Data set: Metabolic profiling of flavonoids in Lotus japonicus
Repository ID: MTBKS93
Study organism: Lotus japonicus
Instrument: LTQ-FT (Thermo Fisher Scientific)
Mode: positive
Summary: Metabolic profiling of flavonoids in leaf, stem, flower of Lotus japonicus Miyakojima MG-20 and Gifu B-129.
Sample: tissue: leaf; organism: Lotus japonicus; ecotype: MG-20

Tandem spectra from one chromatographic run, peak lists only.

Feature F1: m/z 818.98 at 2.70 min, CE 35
M/Z | 241.91 | 345.89 | 347.87 | 437.86 | 439.86 | 440.90 | 441.82 | 442.75 | 442.98 | 443.86 | 533.87 | 535.96 | 536.17 | 786.31
Relative intensity | 9 | 22 | 9 | 19 | 100 | 21 | 79 | 14 | 14 | 21 | 16 | 12 | 9 | 12

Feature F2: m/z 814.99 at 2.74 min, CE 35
M/Z | 241.89 | 343.82 | 345.68 | 345.87 | 437.89 | 438.90 | 439.84 | 440.85 | 441.82 | 457.61 | 531.64 | 531.95 | 533.85 | 619.01
Relative intensity | 8 | 12 | 12 | 17 | 83 | 17 | 100 | 8 | 34 | 9 | 8 | 9 | 18 | 9

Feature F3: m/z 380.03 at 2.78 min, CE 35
M/Z | 309.86 | 310.84 | 311.82 | 312.80 | 337.72 | 339.55
Relative intensity | 10 | 43 | 100 | 14 | 2 | 3

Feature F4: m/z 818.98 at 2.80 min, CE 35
M/Z | 241.89 | 345.91 | 347.68 | 347.90 | 437.92 | 439.83 | 440.86 | 441.83 | 442.82 | 443.92 | 459.50 | 533.84 | 535.84 | 786.95
Relative intensity | 12 | 17 | 9 | 11 | 24 | 100 | 22 | 85 | 18 | 18 | 9 | 13 | 10 | 7

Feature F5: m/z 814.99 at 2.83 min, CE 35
M/Z | 241.90 | 343.86 | 345.91 | 437.86 | 438.86 | 439.86 | 440.87 | 441.88 | 455.44 | 457.59 | 531.95 | 533.85 | 617.01 | 619.02
Relative intensity | 12 | 20 | 13 | 95 | 14 | 100 | 10 | 28 | 6 | 6 | 13 | 17 | 7 | 8

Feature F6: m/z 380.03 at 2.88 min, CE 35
M/Z | 309.82 | 310.86 | 311.87 | 312.78 | 338.86 | 339.71
Relative intensity | 11 | 39 | 100 | 13 | 3 | 2

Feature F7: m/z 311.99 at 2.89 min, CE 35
M/Z | 176.79 | 203.91 | 205.94 | 245.04 | 245.97 | 246.92 | 248.01 | 252.99 | 268.82 | 269.89 | 270.93 | 282.93 | 283.92 | 284.91
Relative intensity | 12 | 22 | 15 | 12 | 66 | 40 | 35 | 11 | 20 | 62 | 14 | 41 | 100 | 14

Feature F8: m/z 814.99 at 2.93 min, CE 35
M/Z | 241.92 | 343.89 | 345.88 | 437.84 | 438.80 | 439.81 | 440.79 | 441.83 | 455.34 | 457.33 | 457.59 | 531.78 | 533.89 | 619.00
Relative intensity | 9 | 18 | 17 | 93 | 16 | 100 | 8 | 19 | 6 | 5 | 4 | 13 | 16 | 6

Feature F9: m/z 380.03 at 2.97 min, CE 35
M/Z | 309.84 | 310.87 | 311.85 | 312.81 | 338.84 | 339.78
Relative intensity | 11 | 39 | 100 | 12 | 2 | 2

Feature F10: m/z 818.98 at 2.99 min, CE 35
M/Z | 345.90 | 347.88 | 437.88 | 438.90 | 439.87 | 440.91 | 441.91 | 442.91 | 443.83 | 444.07 | 533.73 | 533.95 | 535.88 | 619.09
Relative intensity | 21 | 18 | 17 | 10 | 100 | 19 | 93 | 19 | 15 | 14 | 9 | 13 | 14 | 9

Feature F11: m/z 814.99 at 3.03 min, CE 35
M/Z | 242.01 | 343.87 | 345.91 | 437.79 | 438.87 | 439.86 | 440.84 | 441.91 | 457.27 | 457.60 | 531.88 | 533.76 | 533.99 | 619.06
Relative intensity | 13 | 16 | 19 | 78 | 11 | 100 | 12 | 17 | 6 | 10 | 14 | 12 | 12 | 5

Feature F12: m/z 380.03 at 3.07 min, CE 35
M/Z | 309.93 | 310.92 | 311.90 | 312.86 | 338.67 | 339.70
Relative intensity | 14 | 38 | 100 | 13 | 2 | 2

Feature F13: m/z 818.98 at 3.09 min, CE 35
M/Z | 241.91 | 244.00 | 343.86 | 345.91 | 347.82 | 437.81 | 438.82 | 439.82 | 440.90 | 441.88 | 442.92 | 443.85 | 457.45 | 533.85
Relative intensity | 8 | 9 | 7 | 18 | 13 | 16 | 6 | 100 | 16 | 79 | 12 | 18 | 6 | 21

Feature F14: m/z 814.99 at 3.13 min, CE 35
M/Z | 241.90 | 343.85 | 345.91 | 347.86 | 437.87 | 438.90 | 439.87 | 440.93 | 441.90 | 455.50 | 457.60 | 531.85 | 533.90 | 619.04
Relative intensity | 8 | 17 | 18 | 11 | 90 | 18 | 100 | 11 | 26 | 9 | 8 | 11 | 10 | 9

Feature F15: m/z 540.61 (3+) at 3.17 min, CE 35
M/Z | 491.24 | 491.87 | 497.60 | 498.26 | 509.62 | 510.12 | 521.82 | 525.37 | 525.58 | 626.33 | 679.73 | 736.31 | 736.83 | 737.72
Relative intensity | 18 | 7 | 7 | 6 | 12 | 4 | 3 | 5 | 7 | 4 | 4 | 100 | 75 | 8

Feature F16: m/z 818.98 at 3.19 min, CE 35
M/Z | 241.92 | 345.96 | 347.95 | 437.83 | 439.87 | 440.81 | 441.87 | 442.83 | 442.99 | 443.91 | 533.83 | 534.04 | 535.76 | 736.26
Relative intensity | 11 | 20 | 19 | 19 | 94 | 21 | 100 | 11 | 12 | 23 | 10 | 13 | 16 | 12

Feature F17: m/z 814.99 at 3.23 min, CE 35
M/Z | 241.99 | 341.91 | 343.95 | 345.98 | 437.83 | 438.81 | 439.86 | 440.98 | 441.83 | 455.53 | 457.44 | 531.89 | 533.86 | 619.06
Relative intensity | 10 | 5 | 17 | 19 | 81 | 17 | 100 | 6 | 21 | 7 | 7 | 10 | 17 | 7

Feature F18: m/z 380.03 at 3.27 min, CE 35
M/Z | 309.92 | 310.95 | 311.91 | 312.87
Relative intensity | 13 | 41 | 100 | 13

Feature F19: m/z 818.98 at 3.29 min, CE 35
M/Z | 241.91 | 345.82 | 345.99 | 347.77 | 437.92 | 439.90 | 440.87 | 441.08 | 441.91 | 442.86 | 443.86 | 457.51 | 533.90 | 535.82
Relative intensity | 9 | 18 | 16 | 16 | 15 | 100 | 14 | 13 | 88 | 18 | 16 | 8 | 8 | 12

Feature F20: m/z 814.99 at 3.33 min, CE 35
M/Z | 242.01 | 343.74 | 343.94 | 345.83 | 437.87 | 438.88 | 439.87 | 440.90 | 441.92 | 457.44 | 531.78 | 532.04 | 533.87 | 618.96
Relative intensity | 9 | 16 | 16 | 18 | 78 | 16 | 100 | 12 | 26 | 7 | 8 | 9 | 16 | 11

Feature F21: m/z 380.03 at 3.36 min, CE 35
M/Z | 309.80 | 309.99 | 310.88 | 311.88 | 312.83 | 337.63
Relative intensity | 10 | 10 | 38 | 100 | 15 | 2

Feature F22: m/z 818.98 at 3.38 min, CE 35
M/Z | 241.86 | 345.88 | 347.73 | 347.90 | 437.90 | 439.83 | 440.92 | 441.92 | 442.87 | 443.90 | 457.37 | 534.00 | 535.82 | 621.03
Relative intensity | 15 | 19 | 16 | 17 | 25 | 100 | 27 | 96 | 23 | 22 | 12 | 14 | 16 | 10

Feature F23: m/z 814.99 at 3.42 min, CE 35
M/Z | 241.86 | 343.90 | 345.86 | 437.89 | 438.84 | 439.86 | 440.82 | 441.86 | 455.63 | 457.25 | 457.55 | 531.85 | 533.89 | 618.92
Relative intensity | 13 | 20 | 19 | 83 | 16 | 100 | 12 | 26 | 6 | 6 | 7 | 11 | 16 | 7

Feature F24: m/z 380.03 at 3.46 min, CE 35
M/Z | 309.91 | 310.91 | 311.87 | 312.87
Relative intensity | 12 | 44 | 100 | 12

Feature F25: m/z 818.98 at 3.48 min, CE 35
M/Z | 241.89 | 243.97 | 343.85 | 345.87 | 347.83 | 437.96 | 439.87 | 440.87 | 441.87 | 442.85 | 443.77 | 459.41 | 533.85 | 535.91
Relative intensity | 8 | 7 | 8 | 17 | 13 | 15 | 88 | 26 | 100 | 14 | 20 | 8 | 15 | 12

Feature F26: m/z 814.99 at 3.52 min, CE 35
M/Z | 241.97 | 341.93 | 343.95 | 345.85 | 437.90 | 438.90 | 439.88 | 440.84 | 441.08 | 441.87 | 531.74 | 531.93 | 533.70 | 533.95
Relative intensity | 10 | 7 | 22 | 19 | 75 | 13 | 100 | 10 | 10 | 22 | 7 | 7 | 11 | 10

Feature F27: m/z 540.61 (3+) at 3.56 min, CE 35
M/Z | 482.18 | 491.26 | 491.78 | 497.64 | 509.53 | 509.84 | 519.59 | 525.34 | 526.05 | 680.04 | 736.25 | 736.68 | 737.26 | 737.66
Relative intensity | 3 | 15 | 7 | 5 | 9 | 6 | 3 | 6 | 4 | 6 | 100 | 75 | 22 | 6

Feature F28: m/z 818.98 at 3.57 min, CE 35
M/Z | 345.91 | 347.88 | 437.94 | 438.77 | 438.93 | 439.85 | 440.81 | 441.82 | 442.84 | 443.90 | 457.43 | 459.49 | 533.86 | 535.87
Relative intensity | 17 | 20 | 26 | 7 | 8 | 87 | 21 | 100 | 13 | 19 | 8 | 8 | 15 | 14

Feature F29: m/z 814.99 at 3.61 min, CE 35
M/Z | 241.96 | 343.94 | 345.91 | 437.86 | 438.85 | 439.87 | 440.89 | 441.92 | 455.41 | 457.19 | 531.64 | 531.92 | 533.86 | 619.05
Relative intensity | 13 | 27 | 24 | 84 | 16 | 100 | 14 | 25 | 8 | 11 | 7 | 13 | 12 | 7

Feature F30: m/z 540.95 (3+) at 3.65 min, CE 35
M/Z | 491.14 | 491.44 | 491.96 | 497.87 | 509.52 | 509.79 | 510.11 | 510.47 | 525.55 | 679.73 | 736.26 | 736.77 | 737.17 | 737.75
Relative intensity | 16 | 14 | 4 | 5 | 10 | 13 | 7 | 4 | 10 | 5 | 100 | 88 | 42 | 12

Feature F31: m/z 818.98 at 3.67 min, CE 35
M/Z | 242.05 | 343.82 | 345.83 | 347.80 | 437.97 | 439.91 | 440.90 | 441.83 | 442.86 | 443.84 | 459.56 | 533.80 | 534.09 | 535.84
Relative intensity | 8 | 11 | 18 | 13 | 23 | 97 | 26 | 100 | 19 | 16 | 8 | 9 | 8 | 12

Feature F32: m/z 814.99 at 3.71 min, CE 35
M/Z | 241.92 | 343.88 | 345.91 | 437.87 | 438.90 | 439.86 | 440.94 | 441.91 | 457.48 | 531.74 | 531.90 | 533.78 | 534.02 | 616.95
Relative intensity | 11 | 16 | 17 | 93 | 16 | 100 | 7 | 22 | 7 | 10 | 10 | 10 | 10 | 6

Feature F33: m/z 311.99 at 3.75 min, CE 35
M/Z | 203.91 | 205.85 | 211.00 | 245.09 | 246.00 | 246.91 | 247.97 | 249.05 | 268.87 | 269.83 | 270.93 | 282.92 | 283.94 | 284.96
Relative intensity | 27 | 14 | 12 | 17 | 80 | 42 | 44 | 12 | 19 | 63 | 13 | 45 | 100 | 20

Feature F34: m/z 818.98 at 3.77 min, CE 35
M/Z | 243.99 | 345.83 | 345.99 | 347.82 | 437.88 | 438.82 | 439.86 | 440.88 | 441.90 | 442.83 | 442.99 | 443.95 | 533.82 | 535.83
Relative intensity | 8 | 16 | 17 | 24 | 15 | 8 | 83 | 22 | 100 | 17 | 17 | 24 | 11 | 14

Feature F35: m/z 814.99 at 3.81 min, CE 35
M/Z | 241.90 | 343.86 | 345.81 | 437.92 | 438.77 | 438.99 | 439.87 | 440.94 | 441.87 | 455.27 | 457.53 | 531.91 | 533.87 | 618.97
Relative intensity | 9 | 15 | 19 | 100 | 13 | 12 | 98 | 12 | 29 | 6 | 7 | 13 | 19 | 9

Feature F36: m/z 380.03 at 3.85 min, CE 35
M/Z | 309.92 | 310.88 | 311.86 | 312.91 | 337.78 | 338.83
Relative intensity | 11 | 35 | 100 | 12 | 2 | 2

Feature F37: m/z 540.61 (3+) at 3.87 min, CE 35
M/Z | 481.82 | 491.09 | 491.46 | 491.85 | 497.44 | 497.71 | 509.53 | 509.88 | 525.52 | 679.82 | 736.30 | 736.73 | 737.23 | 737.77
Relative intensity | 4 | 11 | 12 | 5 | 4 | 7 | 13 | 8 | 12 | 7 | 100 | 76 | 31 | 12

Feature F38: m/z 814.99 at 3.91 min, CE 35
M/Z | 241.90 | 242.08 | 243.95 | 343.81 | 345.82 | 437.92 | 438.90 | 439.20 | 439.87 | 440.86 | 441.84 | 457.67 | 531.90 | 533.79
Relative intensity | 7 | 5 | 5 | 15 | 14 | 69 | 10 | 6 | 100 | 11 | 24 | 5 | 13 | 13

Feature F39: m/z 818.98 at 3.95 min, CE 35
M/Z | 241.97 | 345.80 | 347.78 | 347.99 | 437.88 | 439.90 | 440.90 | 441.91 | 442.81 | 443.12 | 443.83 | 533.86 | 535.97 | 619.00
Relative intensity | 9 | 15 | 13 | 10 | 21 | 100 | 20 | 81 | 12 | 9 | 21 | 12 | 9 | 9

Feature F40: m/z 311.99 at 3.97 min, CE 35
M/Z | 176.89 | 203.87 | 205.94 | 244.99 | 245.91 | 246.90 | 247.99 | 248.91 | 268.81 | 269.80 | 270.83 | 282.91 | 283.90 | 284.91
Relative intensity | 10 | 28 | 16 | 11 | 78 | 41 | 42 | 10 | 24 | 74 | 13 | 32 | 100 | 15

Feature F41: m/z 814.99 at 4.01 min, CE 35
M/Z | 241.96 | 343.84 | 345.79 | 345.99 | 437.83 | 438.74 | 438.90 | 439.84 | 440.95 | 441.87 | 457.29 | 457.47 | 531.90 | 533.87
Relative intensity | 14 | 16 | 17 | 17 | 88 | 13 | 12 | 100 | 8 | 22 | 8 | 8 | 12 | 14

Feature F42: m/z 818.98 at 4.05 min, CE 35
M/Z | 243.96 | 343.81 | 345.73 | 347.87 | 437.90 | 439.85 | 440.87 | 441.82 | 442.93 | 443.82 | 533.81 | 535.84 | 536.08 | 786.82
Relative intensity | 10 | 8 | 21 | 23 | 20 | 90 | 23 | 100 | 19 | 24 | 13 | 12 | 11 | 10

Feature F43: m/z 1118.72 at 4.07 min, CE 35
M/Z | 520.49 | 859.15 | 1015.58 | 1019.51 | 1049.73 | 1079.45 | 1081.31 | 1099.94 | 1100.09 | 1100.25 | 1101.00 | 1101.28 | 1101.53 | 1101.77
Relative intensity | 8 | 24 | 15 | 11 | 7 | 17 | 14 | 22 | 15 | 14 | 67 | 100 | 67 | 12

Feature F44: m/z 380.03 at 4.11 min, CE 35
M/Z | 265.15 | 309.92 | 310.95 | 311.88 | 312.91 | 338.76 | 339.64
Relative intensity | 3 | 10 | 40 | 100 | 12 | 2 | 2

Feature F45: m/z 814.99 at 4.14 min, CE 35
M/Z | 241.95 | 343.86 | 345.97 | 437.87 | 438.88 | 439.82 | 440.85 | 441.74 | 441.94 | 455.39 | 457.58 | 531.98 | 533.89 | 534.90
Relative intensity | 9 | 12 | 14 | 79 | 16 | 100 | 9 | 23 | 21 | 7 | 6 | 8 | 11 | 6

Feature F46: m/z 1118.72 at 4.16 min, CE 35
M/Z | 648.03 | 667.32 | 892.21 | 910.22 | 1004.41 | 1034.76 | 1054.14 | 1076.21 | 1083.06 | 1083.50 | 1098.13 | 1100.94 | 1101.35 | 1101.64
Relative intensity | 18 | 15 | 18 | 13 | 32 | 17 | 21 | 19 | 9 | 15 | 29 | 35 | 100 | 71

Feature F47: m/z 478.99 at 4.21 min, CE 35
M/Z | 437.92 | 438.86 | 455.43
Relative intensity | 100 | 17 | 10

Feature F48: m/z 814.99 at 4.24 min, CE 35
M/Z | 241.93 | 343.96 | 345.81 | 346.08 | 437.86 | 438.91 | 439.91 | 440.92 | 441.86 | 455.49 | 457.31 | 531.87 | 533.78 | 618.83
Relative intensity | 12 | 13 | 15 | 9 | 80 | 15 | 100 | 7 | 28 | 8 | 8 | 18 | 14 | 7

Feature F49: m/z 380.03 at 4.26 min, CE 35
M/Z | 265.13 | 309.86 | 310.90 | 311.88 | 312.87
Relative intensity | 3 | 10 | 41 | 100 | 13

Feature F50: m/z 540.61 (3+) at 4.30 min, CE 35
M/Z | 491.10 | 491.33 | 497.67 | 509.59 | 525.38 | 525.82 | 582.64 | 583.09 | 679.65 | 680.12 | 736.27 | 736.75 | 737.22 | 737.76
Relative intensity | 18 | 21 | 9 | 13 | 6 | 5 | 5 | 4 | 4 | 4 | 100 | 88 | 30 | 11

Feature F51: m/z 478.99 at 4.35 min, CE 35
M/Z | 437.83 | 438.83 | 455.01 | 455.52
Relative intensity | 100 | 18 | 3 | 10

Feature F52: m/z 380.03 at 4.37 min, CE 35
M/Z | 309.88 | 310.87 | 311.87 | 312.86 | 337.77
Relative intensity | 13 | 48 | 100 | 14 | 2

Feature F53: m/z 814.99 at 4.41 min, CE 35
M/Z | 343.83 | 345.83 | 437.91 | 438.86 | 439.83 | 440.80 | 441.02 | 441.83 | 455.52 | 457.50 | 457.73 | 531.85 | 533.90 | 616.99
Relative intensity | 19 | 13 | 81 | 23 | 100 | 12 | 10 | 32 | 8 | 10 | 10 | 7 | 17 | 8

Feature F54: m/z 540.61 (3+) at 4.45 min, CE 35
M/Z | 491.13 | 491.55 | 497.64 | 509.41 | 509.71 | 509.99 | 525.46 | 525.78 | 679.72 | 680.26 | 736.35 | 736.73 | 737.30 | 737.78
Relative intensity | 13 | 19 | 8 | 9 | 8 | 6 | 9 | 7 | 10 | 5 | 100 | 90 | 30 | 9

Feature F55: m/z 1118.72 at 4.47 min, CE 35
M/Z | 563.24 | 665.36 | 739.67 | 826.91 | 868.64 | 873.76 | 886.42 | 954.59 | 1043.21 | 1071.55 | 1083.51 | 1101.07 | 1101.31 | 1101.55
Relative intensity | 8 | 8 | 8 | 17 | 12 | 9 | 13 | 19 | 9 | 14 | 8 | 100 | 94 | 69

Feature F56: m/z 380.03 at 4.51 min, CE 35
M/Z | 309.85 | 310.88 | 311.87 | 312.88
Relative intensity | 11 | 36 | 100 | 14

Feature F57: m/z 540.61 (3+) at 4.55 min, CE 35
M/Z | 491.04 | 491.33 | 497.73 | 509.39 | 509.80 | 525.33 | 525.58 | 525.92 | 679.87 | 680.28 | 736.31 | 736.80 | 737.21 | 737.70
Relative intensity | 10 | 13 | 5 | 18 | 8 | 5 | 8 | 4 | 4 | 6 | 100 | 73 | 32 | 9

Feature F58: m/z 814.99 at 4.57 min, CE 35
M/Z | 242.05 | 343.89 | 345.87 | 437.95 | 438.81 | 439.83 | 439.99 | 440.89 | 441.83 | 457.61 | 531.79 | 533.86 | 616.94 | 618.80
Relative intensity | 13 | 14 | 11 | 91 | 19 | 100 | 96 | 15 | 39 | 9 | 13 | 17 | 8 | 7

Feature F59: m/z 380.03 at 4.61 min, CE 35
M/Z | 309.91 | 310.91 | 311.87 | 312.90
Relative intensity | 12 | 36 | 100 | 13

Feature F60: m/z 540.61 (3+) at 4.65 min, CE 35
M/Z | 484.23 | 491.19 | 491.60 | 509.52 | 509.78 | 510.28 | 525.44 | 582.64 | 679.78 | 680.19 | 736.22 | 736.82 | 737.26 | 737.86
Relative intensity | 3 | 12 | 11 | 10 | 16 | 4 | 7 | 4 | 3 | 4 | 100 | 66 | 28 | 5

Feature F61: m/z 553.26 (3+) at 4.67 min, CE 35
M/Z | 425.64 | 533.59 | 575.01 | 575.18 | 575.72 | 631.70 | 632.26 | 676.26 | 676.69 | 690.31 | 690.64 | 690.85 | 701.35 | 747.25
Relative intensity | 28 | 24 | 28 | 41 | 53 | 57 | 47 | 26 | 24 | 100 | 78 | 65 | 28 | 31

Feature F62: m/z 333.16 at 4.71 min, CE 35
M/Z | 229.04 | 287.08 | 288.08 | 304.49 | 304.76 | 312.60
Relative intensity | 3 | 100 | 15 | 6 | 6 | 4

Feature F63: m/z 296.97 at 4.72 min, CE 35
M/Z | 251.08 | 254.93 | 255.69 | 273.26 | 280.96
Relative intensity | 5 | 7 | 100 | 3 | 3

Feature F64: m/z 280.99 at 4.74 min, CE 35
M/Z | 238.83 | 239.76 | 240.78 | 257.50
Relative intensity | 7 | 100 | 6 | 4

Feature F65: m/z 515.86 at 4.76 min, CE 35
M/Z | 386.84 | 401.09 | 422.73 | 442.73 | 468.91 | 469.69 | 470.80 | 474.69 | 494.00 | 494.17 | 494.44 | 494.70 | 495.04 | 501.46
Relative intensity | 18 | 48 | 24 | 20 | 40 | 22 | 46 | 100 | 31 | 30 | 34 | 44 | 30 | 21

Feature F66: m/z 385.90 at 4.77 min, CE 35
M/Z | 344.82 | 361.93 | 362.28 | 365.13 | 365.60
Relative intensity | 100 | 4 | 5 | 8 | 2

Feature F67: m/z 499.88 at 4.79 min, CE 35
M/Z | 344.73 | 368.86 | 370.74 | 384.77 | 386.73 | 454.81 | 457.79 | 458.74 | 470.63 | 472.30 | 472.73 | 476.73 | 478.95 | 479.40
Relative intensity | 74 | 46 | 26 | 38 | 19 | 31 | 19 | 100 | 19 | 18 | 24 | 20 | 75 | 20

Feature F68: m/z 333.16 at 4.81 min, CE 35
M/Z | 229.01 | 287.01 | 288.01 | 304.65 | 312.56
Relative intensity | 4 | 100 | 14 | 7 | 7

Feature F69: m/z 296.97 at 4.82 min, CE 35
M/Z | 251.12 | 254.86 | 255.67 | 273.44
Relative intensity | 3 | 8 | 100 | 2

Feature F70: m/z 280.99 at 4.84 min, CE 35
M/Z | 238.91 | 239.77 | 240.78 | 257.50
Relative intensity | 3 | 100 | 4 | 4

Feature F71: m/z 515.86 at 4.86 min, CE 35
M/Z | 384.85 | 386.73 | 400.82 | 401.07 | 440.71 | 458.77 | 468.90 | 469.87 | 470.77 | 474.72 | 486.60 | 486.81 | 494.73 | 495.15
Relative intensity | 49 | 36 | 56 | 86 | 37 | 66 | 100 | 32 | 43 | 71 | 32 | 32 | 63 | 35

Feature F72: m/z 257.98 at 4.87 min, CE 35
M/Z | 198.87 | 214.89 | 215.87 | 216.84 | 239.77
Relative intensity | 3 | 9 | 15 | 11 | 100

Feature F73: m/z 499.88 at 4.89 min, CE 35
M/Z | 344.69 | 368.81 | 369.64 | 369.86 | 370.78 | 384.82 | 385.74 | 386.76 | 458.56 | 458.77 | 470.71 | 478.08 | 478.34 | 478.97
Relative intensity | 100 | 69 | 32 | 32 | 40 | 100 | 29 | 30 | 45 | 54 | 29 | 28 | 28 | 72

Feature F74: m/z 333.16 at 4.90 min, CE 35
M/Z | 228.99 | 287.00 | 288.03 | 304.65 | 312.58 | 321.10
Relative intensity | 3 | 100 | 13 | 7 | 8 | 2

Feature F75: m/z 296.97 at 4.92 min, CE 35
M/Z | 251.05 | 255.60 | 273.35
Relative intensity | 2 | 100 | 2

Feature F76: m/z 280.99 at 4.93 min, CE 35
M/Z | 239.69 | 240.72 | 257.42 | 257.67
Relative intensity | 100 | 3 | 3 | 3

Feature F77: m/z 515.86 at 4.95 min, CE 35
M/Z | 384.77 | 401.02 | 402.18 | 442.63 | 458.77 | 468.85 | 469.91 | 470.81 | 474.59 | 484.55 | 486.70 | 487.82 | 494.77 | 504.77
Relative intensity | 84 | 100 | 32 | 28 | 75 | 90 | 29 | 37 | 43 | 31 | 67 | 28 | 35 | 28

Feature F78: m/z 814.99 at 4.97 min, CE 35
M/Z | 241.99 | 343.86 | 345.87 | 437.92 | 438.91 | 439.91 | 441.90 | 455.46 | 457.48 | 457.72 | 531.84 | 533.82 | 618.94 | 702.55
Relative intensity | 9 | 19 | 18 | 92 | 16 | 100 | 26 | 8 | 7 | 7 | 14 | 12 | 8 | 8

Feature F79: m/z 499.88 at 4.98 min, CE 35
M/Z | 344.74 | 368.79 | 369.75 | 370.84 | 384.81 | 385.82 | 386.65 | 386.86 | 458.80 | 461.10 | 470.69 | 478.28 | 478.84 | 479.22
Relative intensity | 49 | 100 | 27 | 32 | 96 | 28 | 24 | 33 | 23 | 22 | 47 | 25 | 43 | 30

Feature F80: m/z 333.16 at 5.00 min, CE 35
M/Z | 229.07 | 287.05 | 288.05 | 304.63 | 312.55 | 321.28
Relative intensity | 3 | 100 | 13 | 7 | 10 | 2

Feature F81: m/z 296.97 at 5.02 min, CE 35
M/Z | 254.84 | 255.64 | 273.34
Relative intensity | 12 | 100 | 3

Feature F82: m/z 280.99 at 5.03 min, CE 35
M/Z | 238.84 | 239.78 | 240.77 | 257.54 | 258.68
Relative intensity | 3 | 100 | 5 | 4 | 7

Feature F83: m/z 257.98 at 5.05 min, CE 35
M/Z | 214.90 | 215.86 | 216.87 | 237.66 | 238.23 | 239.77 | 247.07 | 257.60
Relative intensity | 7 | 12 | 10 | 3 | 14 | 100 | 4 | 3

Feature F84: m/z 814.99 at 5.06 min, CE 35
M/Z | 241.96 | 341.92 | 343.90 | 345.94 | 347.85 | 437.87 | 438.88 | 439.86 | 440.91 | 441.95 | 455.47 | 457.54 | 531.86 | 533.89
Relative intensity | 17 | 7 | 18 | 21 | 6 | 100 | 17 | 93 | 12 | 28 | 7 | 14 | 16 | 14

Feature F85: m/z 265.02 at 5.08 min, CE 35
M/Z | 222.90 | 223.83 | 224.83 | 241.65 | 242.80 | 243.80
Relative intensity | 2 | 100 | 20 | 11 | 5 | 2

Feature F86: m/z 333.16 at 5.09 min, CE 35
M/Z | 229.08 | 260.81 | 287.05 | 288.06 | 291.70 | 304.68 | 312.68 | 318.66
Relative intensity | 4 | 2 | 100 | 15 | 3 | 7 | 3 | 2

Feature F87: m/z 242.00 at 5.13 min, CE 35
M/Z | 199.87 | 200.83 | 219.81 | 220.78 | 221.68 | 223.78 | 224.82 | 241.71
Relative intensity | 7 | 7 | 2 | 3 | 4 | 100 | 12 | 6

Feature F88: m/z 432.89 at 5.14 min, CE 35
M/Z | 387.17 | 388.00 | 391.60 | 410.74 | 411.08 | 411.27 | 411.89 | 412.22 | 412.75 | 417.95 | 418.44 | 419.07 | 419.87 | 420.45
Relative intensity | 39 | 37 | 47 | 94 | 69 | 47 | 94 | 50 | 57 | 100 | 61 | 43 | 61 | 57

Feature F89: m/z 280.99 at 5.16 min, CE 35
M/Z | 238.84 | 239.78 | 240.76 | 257.47 | 258.69 | 259.12 | 259.77 | 260.75 | 267.40 | 267.84
Relative intensity | 4 | 100 | 4 | 4 | 17 | 5 | 6 | 3 | 4 | 2

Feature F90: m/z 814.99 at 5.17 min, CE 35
M/Z | 241.93 | 343.91 | 345.83 | 437.92 | 438.91 | 439.90 | 440.86 | 441.81 | 457.36 | 457.67 | 531.83 | 533.50 | 533.90 | 618.99
Relative intensity | 11 | 15 | 18 | 82 | 15 | 100 | 12 | 19 | 7 | 5 | 14 | 5 | 13 | 7

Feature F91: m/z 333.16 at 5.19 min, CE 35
M/Z | 229.01 | 287.09 | 288.06 | 291.77 | 304.59 | 312.60
Relative intensity | 3 | 100 | 13 | 3 | 7 | 5
